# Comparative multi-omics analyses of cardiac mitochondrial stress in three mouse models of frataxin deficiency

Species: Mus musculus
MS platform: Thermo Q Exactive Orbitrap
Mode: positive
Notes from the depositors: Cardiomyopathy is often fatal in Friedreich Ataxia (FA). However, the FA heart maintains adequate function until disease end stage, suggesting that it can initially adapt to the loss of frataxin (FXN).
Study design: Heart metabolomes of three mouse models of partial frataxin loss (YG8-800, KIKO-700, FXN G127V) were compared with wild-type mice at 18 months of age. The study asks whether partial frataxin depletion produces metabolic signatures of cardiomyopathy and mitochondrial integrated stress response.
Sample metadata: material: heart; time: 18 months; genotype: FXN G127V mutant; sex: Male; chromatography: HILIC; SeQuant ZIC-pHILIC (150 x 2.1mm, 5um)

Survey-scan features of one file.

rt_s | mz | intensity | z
877 | 204.033 | 3.5e4 | -
877 | 381.995 | 2.8e4 | -
877 | 390.080 | 2.5e4 | -
877 | 176.082 | 2.3e4 | -
877 | 218.975 | 2.3e4 | -
879 | 126.022 | 3.0e5 | -
879 | 360.013 | 2.0e5 | -
879 | 316.952 | 4.8e4 | -
880 | 162.113 | 3.1e5 | -
880 | 204.123 | 1.9e5 | -
880 | 444.032 | 8.3e4 | -
880 | 229.155 | 7.4e4 | -
880 | 160.133 | 5.8e4 | -
880 | 606.085 | 4.3e4 | -
880 | 479.961 | 3.1e4 | -
880 | 101.107 | 2.5e4 | -
880 | 325.154 | 2.2e4 | -
881 | 164.921 | 9.7e4 | -
881 | 262.898 | 5.1e4 | -
883 | 133.097 | 1.9e5 | -
883 | 203.126 | 2.3e4 | -
885 | 189.135 | 1.9e5 | 1
887 | 120.102 | 3.3e4 | -
887 | 169.986 | 2.8e4 | -
890 | 203.151 | 8.3e4 | -
890 | 297.917 | 3.7e4 | -
891 | 240.925 | 3.7e4 | -
892 | 290.208 | 4.5e4 | -
894 | 262.907 | 7.7e4 | -
894 | 316.962 | 2.5e4 | -
895 | 124.024 | 3.6e4 | -
896 | 187.097 | 2.3e4 | -
900 | 133.076 | 3.2e4 | -
900 | 332.029 | 2.8e4 | -
900 | 298.996 | 2.6e4 | -
900 | 334.963 | 2.2e4 | -
902 | 316.052 | 1.5e5 | 1
902 | 195.123 | 9.1e4 | -
902 | 297.007 | 6.3e4 | -
902 | 297.057 | 6.2e4 | -
902 | 275.025 | 5.2e4 | -
902 | 313.034 | 3.6e4 | -
902 | 215.016 | 2.8e4 | -
902 | 238.002 | 2.4e4 | -
902 | 184.097 | 2.3e4 | -
902 | 334.975 | 2.2e4 | -
903 | 354.007 | 5.2e4 | -
903 | 246.195 | 3.4e4 | -
904 | 141.102 | 3.2e4 | -
904 | 277.014 | 2.7e4 | -
904 | 369.985 | 2.3e4 | -
904 | 164.067 | 2.3e4 | -
904 | 318.989 | 2.2e4 | -
904 | 252.972 | 2.2e4 | -
906 | 268.163 | 8.5e4 | -
906 | 260.172 | 6.1e4 | -
906 | 123.594 | 5.4e4 | -
906 | 247.179 | 5.1e4 | -
906 | 356.957 | 4.8e4 | -
906 | 258.980 | 3.9e4 | -
906 | 261.121 | 2.2e4 | -
907 | 306.076 | 1.3e5 | 1
907 | 328.058 | 4.0e4 | -
907 | 318.040 | 2.5e4 | -
911 | 212.149 | 2.2e4 | -
912 | 168.102 | 2.2e4 | -
916 | 424.102 | 1.7e5 | 1
916 | 446.084 | 4.6e4 | -
916 | 487.067 | 2.2e4 | -
920 | 486.064 | 1.4e5 | -
920 | 508.046 | 4.6e4 | -
924 | 487.214 | 3.2e4 | -
924 | 384.968 | 2.5e4 | -
927 | 159.611 | 7.0e4 | -
927 | 145.109 | 3.3e4 | -
929 | 340.020 | 2.2e4 | -
930 | 259.961 | 6.6e4 | -
930 | 243.983 | 3.9e4 | -
933 | 154.086 | 3.8e4 | -
934 | 325.161 | 9.0e4 | -
935 | 145.134 | 3.3e4 | -
937 | 109.076 | 7.6e4 | -
939 | 74.071 | 6.1e4 | -
941 | 189.135 | 8.2e4 | -
941 | 174.124 | 3.3e4 | -
942 | 341.004 | 3.0e4 | -
942 | 365.036 | 2.7e4 | -
942 | 324.063 | 2.7e4 | -
944 | 128.071 | 1.5e5 | -
945 | 147.106 | 3.7e4 | -
946 | 147.118 | 3.6e4 | -
948 | 169.095 | 2.0e5 | -
948 | 129.102 | 1.5e5 | -
948 | 249.103 | 2.8e4 | -
948 | 289.041 | 2.6e4 | -
948 | 387.031 | 2.6e4 | -
949 | 289.054 | 7.2e4 | -
949 | 251.085 | 4.9e4 | -
949 | 148.110 | 4.1e4 | -
949 | 286.108 | 3.8e4 | -
949 | 267.113 | 2.5e4 | -
949 | 99.092 | 2.5e4 | -
949 | 267.072 | 2.4e4 | -
950 | 358.201 | 1.1e5 | 1
950 | 84.081 | 9.7e4 | -
950 | 229.103 | 6.4e4 | -
950 | 598.069 | 5.4e4 | -
950 | 311.036 | 3.9e4 | -
950 | 227.223 | 2.6e4 | -
950 | 349.063 | 2.4e4 | -
952 | 191.077 | 2.4e5 | -
952 | 327.080 | 7.2e4 | -
952 | 291.113 | 6.7e4 | -
952 | 329.069 | 3.5e4 | -
952 | 405.010 | 2.3e4 | -
952 | 413.165 | 2.2e4 | -
953 | 245.081 | 3.5e4 | -
954 | 102.091 | 8.1e4 | -
954 | 147.108 | 3.6e4 | -
963 | 145.097 | 6.8e4 | -
963 | 123.092 | 3.7e4 | -
967 | 189.066 | 2.3e4 | -
969 | 134.071 | 6.0e4 | -
969 | 139.018 | 4.5e4 | -
971 | 179.082 | 3.6e4 | -
971 | 140.107 | 2.3e4 | -
975 | 180.045 | 3.6e4 | -
976 | 188.128 | 2.9e4 | -
977 | 130.098 | 2.2e5 | -
977 | 127.098 | 2.1e5 | -
977 | 317.060 | 6.2e4 | -
979 | 176.117 | 1.4e5 | -
979 | 219.083 | 1.2e5 | -
979 | 158.093 | 1.1e5 | -
979 | 166.052 | 7.6e4 | -
979 | 295.078 | 7.0e4 | -
979 | 355.086 | 3.9e4 | -
979 | 386.207 | 3.9e4 | -
979 | 314.114 | 3.1e4 | -
979 | 163.076 | 3.0e4 | -
979 | 143.040 | 2.6e4 | -
979 | 319.120 | 2.3e4 | -
979 | 295.069 | 2.2e4 | -
980 | 127.050 | 7.5e4 | -
980 | 115.095 | 6.8e4 | -
980 | 179.090 | 3.1e4 | -
983 | 175.127 | 5.6e4 | -
983 | 239.128 | 3.8e4 | -
983 | 129.114 | 2.4e4 | -
984 | 177.123 | 3.0e4 | -
984 | 167.118 | 2.5e4 | -
984 | 161.092 | 2.5e4 | -
985 | 185.050 | 4.0e4 | -
987 | 149.060 | 8.2e4 | -
988 | 264.012 | 4.4e4 | -
988 | 293.989 | 4.1e4 | -
988 | 166.055 | 3.6e4 | -
988 | 377.926 | 2.2e4 | -
989 | 180.102 | 3.0e4 | -
991 | 112.059 | 2.7e4 | -
992 | 103.131 | 5.1e4 | -
996 | 108.081 | 4.2e4 | -
998 | 189.135 | 6.5e4 | -
998 | 126.074 | 2.7e4 | -
1000 | 126.091 | 3.3e4 | -
1006 | 148.039 | 2.4e4 | -
1007 | 151.097 | 1.8e5 | -
1007 | 133.076 | 3.7e4 | -
1008 | 275.978 | 6.0e4 | -
1010 | 225.072 | 1.3e5 | -
1010 | 183.062 | 5.3e4 | -
1010 | 160.061 | 2.6e4 | -
1011 | 222.001 | 4.5e4 | -
1013 | 153.102 | 4.3e4 | -
1013 | 124.051 | 3.4e4 | -
1015 | 198.001 | 4.4e4 | -
1017 | 240.012 | 4.7e4 | -
1017 | 156.066 | 3.4e4 | -
1018 | 74.060 | 2.6e5 | -
1018 | 90.091 | 1.8e5 | -
1018 | 155.082 | 7.4e4 | -
1019 | 143.040 | 2.2e4 | -
1021 | 94.065 | 4.2e4 | -
1021 | 127.062 | 2.4e4 | -
1022 | 281.943 | 2.7e4 | -
1023 | 185.022 | 2.9e4 | -
1023 | 125.043 | 2.2e4 | -
1028 | 118.050 | 2.4e4 | -
1029 | 454.870 | 3.5e4 | -
1032 | 110.060 | 1.1e5 | -
1032 | 139.058 | 2.8e4 | -
1032 | 476.853 | 2.2e4 | -
1033 | 180.160 | 1.4e5 | 1
1033 | 169.097 | 4.9e4 | -
1033 | 176.071 | 3.7e4 | -
1033 | 134.060 | 3.5e4 | -
1033 | 187.038 | 2.6e4 | -
1034 | 307.019 | 4.0e4 | -
1034 | 107.070 | 3.6e4 | -
1034 | 351.938 | 3.1e4 | -
1034 | 284.960 | 2.7e4 | -
1034 | 300.938 | 2.5e4 | -
1034 | 376.892 | 2.3e4 | -
1034 | 80.948 | 2.3e4 | -
1036 | 114.069 | 4.8e4 | -
1036 | 227.070 | 2.3e4 | -
1037 | 100.076 | 2.2e5 | -
1037 | 228.064 | 3.6e4 | -
1038 | 298.944 | 9.0e4 | -
1038 | 220.926 | 2.9e4 | -
1038 | 440.886 | 2.6e4 | -
1038 | 120.081 | 2.2e4 | -
1040 | 206.028 | 7.5e4 | -
1040 | 296.926 | 3.8e4 | -
1040 | 144.928 | 3.5e4 | -
1040 | 315.971 | 2.6e4 | -
1041 | 222.005 | 1.5e5 | -
1041 | 247.004 | 9.5e4 | -
1041 | 329.006 | 6.5e4 | -
1041 | 374.904 | 4.7e4 | -
1041 | 306.942 | 2.6e4 | -
1041 | 162.907 | 2.4e4 | -
1041 | 120.045 | 2.3e4 | -
1041 | 227.926 | 2.2e4 | -
1041 | 240.066 | 2.2e4 | -
1042 | 183.975 | 1.1e5 | -
1042 | 262.982 | 9.0e4 | -
1042 | 204.045 | 7.4e4 | -
1042 | 393.298 | 5.4e4 | -
1042 | 339.971 | 4.6e4 | -
1042 | 338.937 | 4.0e4 | -
1042 | 245.072 | 3.8e4 | -
1042 | 260.959 | 2.8e4 | -
1042 | 344.985 | 2.6e4 | -
1042 | 304.004 | 2.4e4 | -
1042 | 217.108 | 2.2e4 | -
1044 | 203.061 | 1.1e5 | 1
1044 | 140.071 | 5.1e4 | -
1044 | 184.046 | 3.8e4 | -
1045 | 150.055 | 1.2e5 | -
1045 | 158.165 | 6.9e4 | -
1045 | 146.060 | 3.8e4 | -
1045 | 116.082 | 2.3e4 | -
1045 | 164.034 | 2.3e4 | -
1046 | 125.071 | 2.9e5 | -
1046 | 146.165 | 2.5e5 | 1
1046 | 168.123 | 8.4e4 | -
1046 | 168.946 | 6.7e4 | -
1046 | 211.097 | 5.6e4 | -
1046 | 179.995 | 2.7e4 | -
1046 | 148.076 | 2.5e4 | -
1046 | 233.079 | 2.2e4 | -
1048 | 215.223 | 1.2e5 | -
1048 | 200.023 | 1.1e5 | -
1048 | 162.034 | 6.7e4 | -
1048 | 164.136 | 5.5e4 | -
1048 | 203.223 | 5.4e4 | -
1048 | 150.092 | 3.8e4 | -
1048 | 180.978 | 2.2e4 | -
1049 | 124.039 | 2.6e5 | -
1049 | 96.044 | 2.0e5 | -
1049 | 88.076 | 1.7e5 | -
1049 | 107.967 | 4.3e4 | -
1049 | 146.019 | 3.1e4 | -
1049 | 114.071 | 2.4e4 | -
